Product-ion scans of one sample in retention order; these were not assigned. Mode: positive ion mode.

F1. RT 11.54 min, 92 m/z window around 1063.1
peaks = {658.602: 999, 816.550: 819, 788.580: 805, 902.555: 616, 889.447: 611, 866.478: 603, 947.451: 568, 915.414: 558, 707.533: 545, 763.571: 538}

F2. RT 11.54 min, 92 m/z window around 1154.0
peaks = {900.566: 999, 955.509: 823, 915.438: 705, 906.532: 701, 929.331: 677, 1017.448: 637, 893.485: 597, 824.480: 574, 807.409: 568, 1009.291: 564}

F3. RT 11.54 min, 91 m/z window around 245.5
peaks = {269.955: 999, 271.954: 830, 223.061: 391, 182.958: 349, 228.194: 276, 223.986: 267, 279.156: 251, 250.175: 227, 217.103: 201, 273.949: 197}

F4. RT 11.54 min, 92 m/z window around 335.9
peaks = {281.047: 999, 297.079: 874, 301.137: 631, 299.069: 293, 282.051: 284, 298.079: 262, 313.902: 190, 283.046: 180, 371.099: 175, 360.883: 158}

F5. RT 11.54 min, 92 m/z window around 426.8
peaks = {449.786: 999, 445.792: 469, 371.791: 424, 441.795: 377, 404.790: 363, 467.798: 256, 447.793: 228, 450.783: 223, 421.325: 214, 413.809: 209}

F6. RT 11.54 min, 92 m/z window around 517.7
peaks = {445.792: 999, 441.798: 924, 449.788: 450, 371.790: 430, 443.796: 326, 442.797: 323, 446.791: 288, 404.788: 236, 447.793: 175, 486.822: 146}

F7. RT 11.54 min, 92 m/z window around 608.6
peaks = {355.065: 999, 356.070: 833, 553.702: 806, 511.656: 706, 474.666: 564, 532.760: 544, 523.749: 522, 617.328: 511, 487.716: 470, 561.738: 469}

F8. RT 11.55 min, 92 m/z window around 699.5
peaks = {612.685: 999, 684.212: 682, 638.669: 659, 553.649: 653, 665.846: 607, 617.693: 564, 660.679: 562, 581.655: 487, 441.737: 477, 552.729: 474}

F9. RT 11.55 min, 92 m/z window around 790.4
peaks = {653.658: 999, 722.574: 919, 609.611: 844, 666.673: 819, 714.573: 783, 608.735: 723, 661.612: 691, 650.605: 685, 648.612: 684, 594.661: 655}

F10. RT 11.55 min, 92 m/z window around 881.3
peaks = {922.016: 999, 678.616: 952, 689.638: 928, 695.736: 771, 769.535: 676, 763.567: 674, 753.597: 602, 713.542: 586, 670.707: 568, 643.568: 557}

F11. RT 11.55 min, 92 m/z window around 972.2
peaks = {831.496: 999, 830.641: 999, 753.519: 996, 649.580: 925, 885.575: 884, 700.554: 873, 864.401: 873, 777.571: 828, 903.584: 794, 675.535: 772}

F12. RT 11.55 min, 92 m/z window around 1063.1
peaks = {931.556: 999, 824.494: 877, 903.414: 853, 911.425: 791, 867.482: 771, 916.395: 694, 984.495: 616, 823.467: 563, 904.458: 558, 783.616: 550}

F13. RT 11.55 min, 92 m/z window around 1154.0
peaks = {956.574: 999, 1070.615: 755, 965.581: 753, 1001.569: 730, 902.498: 728, 957.547: 642, 901.489: 623, 961.522: 572, 938.502: 565, 886.593: 550}

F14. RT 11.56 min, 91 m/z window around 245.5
peaks = {269.955: 999, 271.955: 946, 228.193: 470, 223.061: 461, 182.958: 387, 250.176: 376, 279.156: 306, 149.019: 289, 223.985: 285, 217.103: 231}

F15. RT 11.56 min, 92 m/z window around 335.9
peaks = {281.048: 999, 297.079: 747, 301.137: 613, 282.047: 266, 299.065: 230, 313.903: 202, 298.083: 185, 360.885: 165, 283.044: 154, 308.085: 136}

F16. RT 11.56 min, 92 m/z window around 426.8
peaks = {449.786: 999, 371.795: 698, 441.799: 559, 404.787: 484, 445.793: 425, 393.293: 320, 359.791: 309, 430.884: 291, 413.806: 288, 372.795: 285}

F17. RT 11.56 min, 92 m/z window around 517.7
peaks = {445.793: 999, 441.798: 956, 449.789: 549, 442.800: 382, 443.797: 339, 446.791: 307, 371.791: 287, 447.790: 249, 404.788: 209, 459.807: 175}

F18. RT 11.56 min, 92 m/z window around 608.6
peaks = {355.063: 999, 441.785: 732, 515.669: 647, 554.702: 634, 551.659: 613, 519.707: 595, 445.794: 568, 471.662: 567, 528.693: 546, 550.736: 539}

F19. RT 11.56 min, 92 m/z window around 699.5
peaks = {563.629: 999, 555.753: 934, 524.731: 879, 575.652: 831, 566.664: 825, 594.686: 815, 629.613: 807, 603.660: 791, 538.664: 747, 625.676: 743}

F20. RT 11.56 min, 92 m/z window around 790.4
peaks = {699.642: 999, 639.689: 787, 696.628: 762, 737.623: 754, 687.588: 699, 654.666: 568, 619.610: 553, 714.638: 535, 709.642: 533, 629.688: 502}

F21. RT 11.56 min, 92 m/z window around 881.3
peaks = {732.555: 999, 779.709: 902, 749.612: 853, 792.599: 844, 738.552: 752, 767.666: 703, 730.572: 623, 810.525: 591, 744.631: 566, 732.630: 562}

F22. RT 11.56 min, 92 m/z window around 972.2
peaks = {816.519: 999, 713.582: 587, 859.185: 527, 816.421: 514, 799.537: 508, 744.558: 491, 719.559: 482, 699.729: 476, 872.672: 472, 687.741: 471}

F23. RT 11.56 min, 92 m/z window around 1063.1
peaks = {841.424: 999, 860.408: 938, 886.423: 879, 903.531: 813, 964.500: 764, 905.583: 666, 718.066: 659, 885.750: 659, 780.534: 619, 938.514: 603}

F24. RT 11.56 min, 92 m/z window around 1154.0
peaks = {864.671: 999, 981.629: 968, 969.571: 962, 1105.365: 924, 977.406: 773, 695.663: 733, 847.508: 719, 826.522: 710, 843.430: 673, 920.453: 656}

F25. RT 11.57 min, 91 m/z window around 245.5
peaks = {269.954: 999, 271.953: 848, 228.193: 554, 223.060: 485, 250.174: 397, 182.959: 376, 223.985: 345, 214.913: 225, 279.156: 218, 207.028: 210}

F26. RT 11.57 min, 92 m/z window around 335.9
peaks = {281.047: 999, 297.079: 671, 301.138: 492, 282.049: 256, 299.065: 244, 298.079: 178, 313.900: 142, 283.044: 135, 360.885: 119, 300.872: 111}

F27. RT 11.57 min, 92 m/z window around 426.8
peaks = {449.788: 999, 441.798: 630, 404.783: 563, 445.791: 538, 371.793: 471, 442.799: 346, 393.297: 297, 443.797: 287, 467.805: 285, 425.212: 259}

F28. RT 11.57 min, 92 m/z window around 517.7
peaks = {441.798: 999, 445.792: 933, 449.786: 423, 442.798: 373, 371.790: 338, 446.796: 294, 443.797: 264, 404.792: 220, 447.790: 176, 463.803: 138}

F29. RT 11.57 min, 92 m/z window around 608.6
peaks = {355.067: 999, 486.720: 630, 510.732: 582, 531.752: 562, 546.725: 489, 504.686: 485, 484.727: 475, 481.716: 459, 460.734: 449, 610.175: 447}

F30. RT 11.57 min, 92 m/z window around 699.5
peaks = {575.671: 999, 600.654: 837, 591.665: 753, 637.674: 701, 626.564: 668, 455.773: 638, 597.646: 626, 587.618: 621, 583.705: 619, 578.640: 617}

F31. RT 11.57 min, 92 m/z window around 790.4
peaks = {568.750: 999, 619.646: 715, 570.675: 556, 698.572: 533, 675.630: 524, 564.665: 516, 519.685: 495, 646.709: 473, 593.668: 472, 696.596: 450}

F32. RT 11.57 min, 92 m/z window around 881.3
peaks = {683.532: 999, 753.583: 686, 704.543: 488, 743.509: 481, 713.558: 471, 749.550: 443, 716.537: 393, 801.405: 374, 751.545: 363, 729.801: 357}

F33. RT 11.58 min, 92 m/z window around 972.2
peaks = {732.643: 999, 763.521: 941, 855.553: 830, 809.500: 808, 916.403: 774, 888.701: 762, 860.584: 750, 825.632: 734, 801.636: 723, 800.503: 723}

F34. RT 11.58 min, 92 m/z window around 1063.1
peaks = {787.500: 999, 924.551: 758, 816.614: 661, 850.401: 519, 791.525: 501, 756.538: 490, 918.534: 486, 839.479: 464, 832.432: 462, 957.394: 440}

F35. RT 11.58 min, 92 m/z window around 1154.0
peaks = {1020.469: 999, 988.531: 913, 933.523: 819, 891.514: 800, 878.432: 795, 895.492: 735, 923.512: 611, 915.502: 608, 1048.453: 579, 1014.526: 569}

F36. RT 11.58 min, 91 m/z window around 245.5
peaks = {269.955: 999, 271.952: 870, 228.193: 655, 223.060: 560, 250.176: 503, 182.958: 309, 223.985: 292, 287.241: 269, 149.020: 267, 239.086: 228}

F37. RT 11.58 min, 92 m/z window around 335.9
peaks = {281.048: 999, 297.081: 654, 301.138: 563, 299.065: 263, 282.047: 219, 313.897: 205, 283.045: 176, 298.078: 160, 360.887: 147, 308.085: 132}

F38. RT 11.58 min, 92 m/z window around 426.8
peaks = {449.783: 999, 445.791: 482, 371.796: 420, 441.799: 371, 404.781: 335, 447.794: 319, 467.802: 235, 450.785: 207, 413.801: 204, 407.784: 204}

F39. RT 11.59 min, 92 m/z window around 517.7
peaks = {445.792: 999, 441.796: 976, 449.788: 454, 442.800: 390, 371.792: 336, 443.796: 270, 404.789: 252, 446.792: 215, 447.792: 182, 459.805: 126}

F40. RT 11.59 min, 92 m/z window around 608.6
peaks = {445.804: 999, 572.716: 971, 512.712: 962, 487.665: 938, 355.068: 889, 518.783: 858, 489.747: 855, 510.724: 829, 442.796: 813, 479.699: 804}

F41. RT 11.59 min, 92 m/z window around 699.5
peaks = {554.671: 999, 578.669: 960, 654.633: 958, 603.606: 919, 585.656: 906, 647.671: 889, 636.709: 881, 607.643: 861, 555.736: 794, 586.636: 786}

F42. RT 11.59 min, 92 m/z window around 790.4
peaks = {624.626: 999, 649.118: 899, 645.110: 836, 633.706: 829, 531.706: 813, 648.655: 808, 654.610: 752, 658.717: 724, 685.609: 677, 599.643: 633}

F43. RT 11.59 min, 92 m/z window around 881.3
peaks = {761.695: 999, 758.649: 965, 724.702: 880, 741.576: 827, 783.714: 784, 793.598: 757, 744.548: 669, 745.474: 638, 696.052: 616, 684.595: 611}

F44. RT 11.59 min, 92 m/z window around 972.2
peaks = {873.499: 999, 837.594: 908, 732.500: 882, 708.637: 868, 748.502: 793, 751.485: 728, 726.491: 716, 795.532: 715, 822.539: 693, 803.557: 650}

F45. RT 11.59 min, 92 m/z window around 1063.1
peaks = {907.519: 999, 788.479: 798, 805.513: 739, 671.561: 737, 952.546: 658, 924.662: 648, 890.503: 636, 834.562: 616, 950.495: 584, 932.453: 579}

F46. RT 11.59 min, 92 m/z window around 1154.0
peaks = {788.521: 999, 851.526: 816, 986.306: 798, 984.428: 718, 895.514: 684, 819.482: 655, 939.959: 623, 918.550: 616, 888.426: 606, 794.525: 573}

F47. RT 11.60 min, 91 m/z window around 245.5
peaks = {269.954: 999, 271.953: 922, 228.193: 754, 250.174: 666, 223.061: 512, 182.958: 387, 223.987: 297, 287.239: 230, 279.155: 212, 207.029: 203}

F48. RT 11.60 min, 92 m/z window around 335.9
peaks = {281.048: 999, 297.078: 746, 301.139: 617, 282.050: 343, 299.059: 280, 283.046: 212, 313.900: 189, 298.081: 188, 360.885: 157, 258.863: 149}

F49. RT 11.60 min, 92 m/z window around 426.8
peaks = {449.787: 999, 445.796: 908, 441.795: 613, 404.787: 533, 371.792: 426, 450.787: 367, 467.803: 355, 421.321: 309, 318.783: 289, 406.792: 287}

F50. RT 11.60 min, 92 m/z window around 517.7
peaks = {445.793: 999, 441.799: 827, 449.788: 632, 442.798: 339, 446.794: 295, 371.791: 291, 443.797: 276, 447.791: 205, 404.793: 178, 450.789: 165}

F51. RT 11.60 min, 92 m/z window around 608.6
peaks = {558.742: 999, 562.716: 839, 355.063: 811, 519.704: 806, 535.779: 765, 480.754: 741, 480.717: 724, 513.729: 697, 613.324: 666, 513.698: 662}

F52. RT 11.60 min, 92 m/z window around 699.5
peaks = {566.643: 999, 561.643: 945, 799.402: 741, 625.662: 735, 623.704: 734, 540.701: 732, 478.675: 689, 185.127: 685, 599.651: 668, 578.717: 656}

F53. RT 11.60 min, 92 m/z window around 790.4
peaks = {650.606: 999, 671.675: 748, 631.634: 725, 590.143: 701, 586.633: 649, 661.642: 636, 658.659: 635, 706.268: 602, 699.584: 545, 558.716: 536}

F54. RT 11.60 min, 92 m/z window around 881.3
peaks = {708.580: 999, 668.677: 819, 709.584: 812, 626.645: 763, 545.649: 739, 791.627: 726, 750.524: 707, 794.560: 661, 628.622: 647, 750.414: 642}

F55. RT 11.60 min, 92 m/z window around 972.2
peaks = {777.564: 999, 841.593: 919, 749.528: 792, 864.673: 729, 694.674: 726, 779.521: 693, 762.596: 685, 748.624: 679, 743.666: 677, 740.288: 675}

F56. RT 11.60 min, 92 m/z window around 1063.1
peaks = {826.455: 999, 815.442: 992, 814.513: 909, 917.417: 877, 796.433: 817, 953.414: 805, 886.485: 776, 839.470: 755, 801.662: 738, 946.486: 713}

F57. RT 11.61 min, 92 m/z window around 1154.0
peaks = {955.579: 999, 1056.393: 945, 995.466: 918, 938.594: 891, 886.682: 866, 846.537: 846, 1004.582: 819, 918.446: 783, 985.319: 761, 949.662: 747}

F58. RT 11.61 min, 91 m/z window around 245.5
peaks = {269.955: 999, 228.193: 904, 271.953: 862, 250.175: 658, 223.060: 503, 287.241: 392, 182.958: 341, 223.985: 325, 279.155: 282, 149.021: 236}

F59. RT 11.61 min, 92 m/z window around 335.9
peaks = {281.048: 999, 297.080: 686, 301.138: 488, 282.047: 255, 299.070: 254, 298.079: 207, 360.883: 158, 313.900: 156, 283.046: 146, 355.068: 126}

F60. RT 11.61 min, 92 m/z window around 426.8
peaks = {449.789: 999, 445.791: 642, 441.797: 424, 371.797: 413, 442.799: 321, 447.795: 293, 404.796: 267, 443.794: 256, 446.794: 255, 393.294: 244}

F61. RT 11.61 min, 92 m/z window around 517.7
peaks = {445.792: 999, 441.797: 929, 449.787: 617, 442.798: 397, 371.791: 367, 446.795: 323, 443.798: 305, 404.787: 285, 459.807: 202, 447.793: 190}

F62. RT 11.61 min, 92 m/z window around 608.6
peaks = {355.064: 999, 514.674: 957, 615.122: 768, 569.794: 760, 524.750: 749, 526.758: 731, 545.727: 723, 484.749: 701, 356.072: 682, 188.065: 673}

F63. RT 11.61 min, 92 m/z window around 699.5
peaks = {570.669: 999, 159.088: 798, 556.724: 784, 569.665: 768, 490.714: 713, 562.675: 712, 157.134: 691, 540.676: 648, 585.104: 648, 612.649: 637}

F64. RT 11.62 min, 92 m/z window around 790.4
peaks = {620.647: 999, 665.601: 811, 695.815: 800, 630.642: 762, 642.639: 742, 685.679: 738, 716.617: 725, 610.625: 589, 637.576: 575, 652.522: 554}

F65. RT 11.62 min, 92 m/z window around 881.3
peaks = {762.435: 999, 774.497: 979, 742.543: 821, 690.591: 687, 785.569: 592, 784.594: 563, 698.633: 531, 628.619: 504, 762.553: 500, 754.612: 497}

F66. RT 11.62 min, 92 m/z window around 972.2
peaks = {643.636: 999, 871.527: 981, 884.541: 732, 786.602: 690, 921.474: 672, 743.615: 671, 789.468: 622, 788.455: 622, 753.594: 608, 747.457: 605}

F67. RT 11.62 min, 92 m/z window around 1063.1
peaks = {761.667: 999, 843.494: 852, 923.534: 624, 908.548: 619, 905.445: 618, 846.488: 598, 930.454: 507, 747.741: 481, 928.354: 477, 872.340: 462}

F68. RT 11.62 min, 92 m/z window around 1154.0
peaks = {971.323: 999, 994.389: 842, 888.471: 796, 972.492: 750, 942.598: 738, 927.456: 732, 886.472: 716, 855.553: 703, 1071.433: 699, 1045.391: 691}

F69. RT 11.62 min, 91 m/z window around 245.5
peaks = {228.194: 999, 269.956: 969, 271.953: 842, 250.176: 777, 287.242: 392, 223.061: 386, 182.960: 385, 223.987: 243, 279.156: 237, 273.953: 225}

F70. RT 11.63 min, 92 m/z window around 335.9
peaks = {281.049: 999, 297.080: 662, 301.138: 535, 299.069: 313, 282.050: 260, 298.080: 199, 283.049: 191, 313.901: 176, 360.888: 152, 308.088: 126}

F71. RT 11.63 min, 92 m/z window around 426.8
peaks = {449.786: 999, 404.790: 512, 445.796: 390, 371.792: 377, 441.799: 366, 446.794: 236, 318.795: 223, 359.799: 210, 367.797: 203, 372.796: 189}

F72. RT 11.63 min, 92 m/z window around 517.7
peaks = {445.793: 999, 441.800: 981, 449.786: 443, 442.796: 340, 446.793: 327, 443.798: 294, 371.793: 283, 404.789: 179, 447.792: 162, 463.801: 154}

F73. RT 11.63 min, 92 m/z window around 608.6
peaks = {355.065: 999, 501.755: 699, 480.728: 599, 499.675: 581, 548.661: 563, 441.799: 560, 214.915: 551, 356.069: 539, 442.797: 519, 558.728: 491}

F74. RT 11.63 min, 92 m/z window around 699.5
peaks = {539.693: 999, 602.648: 807, 586.709: 797, 597.692: 773, 648.586: 773, 635.661: 765, 540.801: 765, 564.700: 751, 606.633: 748, 592.554: 739}

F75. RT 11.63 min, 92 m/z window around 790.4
peaks = {670.578: 999, 679.677: 937, 635.659: 872, 615.637: 858, 681.566: 834, 650.577: 814, 1067.556: 782, 968.499: 745, 516.633: 726, 870.406: 706}

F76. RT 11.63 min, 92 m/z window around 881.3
peaks = {742.585: 999, 791.560: 899, 767.579: 852, 787.599: 797, 642.572: 779, 762.540: 719, 736.534: 642, 822.694: 611, 789.702: 598, 749.518: 583}

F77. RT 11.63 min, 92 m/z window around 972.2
peaks = {720.540: 999, 746.483: 838, 852.634: 831, 893.428: 589, 1118.465: 586, 773.569: 548, 899.487: 525, 677.686: 513, 836.541: 506, 824.565: 503}

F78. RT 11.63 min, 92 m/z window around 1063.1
peaks = {879.454: 999, 750.554: 849, 759.609: 817, 824.527: 774, 1007.979: 770, 909.558: 650, 840.419: 586, 796.603: 570, 826.561: 542, 799.448: 533}

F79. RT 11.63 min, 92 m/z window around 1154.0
peaks = {1058.451: 999, 982.432: 962, 840.569: 959, 955.414: 839, 944.450: 799, 941.520: 797, 969.631: 662, 941.444: 652, 1063.287: 616, 962.357: 586}

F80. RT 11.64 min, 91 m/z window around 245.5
peaks = {269.956: 999, 228.193: 991, 271.952: 892, 250.175: 784, 223.060: 426, 287.241: 420, 182.958: 386, 223.986: 292, 279.155: 278, 149.021: 250}

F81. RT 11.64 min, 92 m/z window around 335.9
peaks = {281.048: 999, 297.080: 665, 301.139: 650, 282.048: 252, 299.066: 227, 298.082: 210, 283.044: 185, 313.904: 171, 360.884: 133, 308.083: 132}

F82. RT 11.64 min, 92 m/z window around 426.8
peaks = {449.789: 999, 445.794: 408, 441.797: 390, 450.787: 268, 404.791: 237, 413.803: 223, 447.797: 220, 393.298: 205, 371.792: 203, 445.123: 190}

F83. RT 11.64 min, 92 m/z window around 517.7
peaks = {445.794: 999, 441.799: 760, 449.788: 578, 442.799: 342, 443.799: 293, 371.791: 276, 446.796: 267, 447.793: 197, 404.790: 149, 459.811: 129}

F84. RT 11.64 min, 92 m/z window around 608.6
peaks = {355.071: 999, 571.726: 724, 585.410: 634, 586.701: 615, 526.727: 582, 483.738: 576, 610.181: 566, 519.706: 560, 594.651: 559, 576.718: 551}

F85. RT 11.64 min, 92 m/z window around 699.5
peaks = {597.673: 999, 593.713: 830, 571.604: 791, 619.840: 727, 640.655: 690, 611.651: 674, 601.671: 668, 665.605: 653, 601.126: 620, 341.016: 611}

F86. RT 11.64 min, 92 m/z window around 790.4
peaks = {719.570: 999, 528.693: 928, 698.495: 820, 694.499: 818, 673.647: 805, 671.633: 804, 645.552: 788, 639.713: 785, 568.634: 777, 773.645: 777}

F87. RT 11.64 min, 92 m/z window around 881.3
peaks = {722.563: 999, 698.682: 751, 768.501: 727, 750.620: 599, 845.371: 572, 638.669: 553, 605.567: 538, 714.433: 526, 639.574: 525, 677.747: 512}

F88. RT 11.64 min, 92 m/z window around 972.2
peaks = {828.539: 999, 646.598: 882, 902.393: 745, 809.580: 705, 795.524: 699, 784.426: 694, 756.549: 682, 637.724: 658, 850.687: 651, 797.561: 630}

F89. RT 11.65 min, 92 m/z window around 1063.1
peaks = {779.467: 999, 875.588: 941, 889.465: 791, 867.522: 702, 841.571: 692, 819.548: 683, 799.379: 675, 736.596: 647, 940.593: 610, 790.622: 596}

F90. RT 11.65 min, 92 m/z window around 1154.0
peaks = {1001.430: 999, 887.433: 896, 990.428: 852, 975.638: 845, 918.428: 820, 941.384: 738, 920.491: 730, 891.653: 718, 876.537: 712, 1008.440: 668}

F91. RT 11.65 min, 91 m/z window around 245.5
peaks = {228.192: 999, 269.954: 945, 271.953: 749, 250.175: 651, 287.240: 439, 223.061: 405, 279.155: 319, 182.960: 317, 223.984: 263, 217.102: 261}

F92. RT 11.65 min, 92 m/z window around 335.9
peaks = {281.048: 999, 297.080: 705, 301.137: 560, 282.050: 250, 299.063: 244, 298.079: 199, 283.045: 160, 313.901: 147, 308.084: 130, 371.098: 120}

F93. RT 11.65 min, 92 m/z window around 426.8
peaks = {449.786: 999, 371.796: 509, 404.793: 478, 441.800: 415, 445.788: 326, 450.795: 273, 413.802: 237, 359.788: 218, 442.803: 190, 447.786: 188}

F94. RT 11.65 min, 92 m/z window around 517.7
peaks = {445.794: 999, 441.799: 950, 449.789: 553, 442.799: 380, 443.798: 345, 446.792: 296, 371.794: 262, 447.792: 212, 459.810: 175, 404.791: 163}

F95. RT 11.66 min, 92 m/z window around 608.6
peaks = {355.066: 999, 481.783: 575, 502.739: 528, 615.125: 519, 484.734: 519, 544.736: 489, 492.706: 465, 596.703: 464, 592.605: 446, 583.634: 443}

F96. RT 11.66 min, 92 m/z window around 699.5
peaks = {596.633: 999, 614.707: 880, 583.647: 806, 597.667: 789, 591.696: 785, 568.686: 693, 584.724: 677, 656.690: 662, 616.074: 641, 592.631: 629}

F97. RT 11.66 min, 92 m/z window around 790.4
peaks = {640.670: 999, 664.620: 947, 525.680: 874, 645.671: 830, 630.577: 820, 573.637: 782, 639.708: 723, 702.729: 721, 694.537: 718, 684.608: 712}

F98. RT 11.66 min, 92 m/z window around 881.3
peaks = {682.612: 999, 724.645: 798, 712.482: 612, 1031.563: 553, 735.711: 544, 668.536: 544, 702.551: 507, 682.513: 500, 769.554: 477, 679.631: 473}

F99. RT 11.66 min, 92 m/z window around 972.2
peaks = {751.543: 999, 743.481: 994, 806.512: 876, 658.644: 863, 783.550: 863, 900.463: 841, 881.849: 833, 833.539: 809, 706.700: 745, 863.479: 741}

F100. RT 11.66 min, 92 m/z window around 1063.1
peaks = {862.512: 999, 848.593: 762, 811.416: 745, 924.512: 716, 806.555: 669, 780.383: 658, 765.469: 652, 752.619: 646, 747.454: 644, 937.498: 641}

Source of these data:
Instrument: TripleTOF 6600
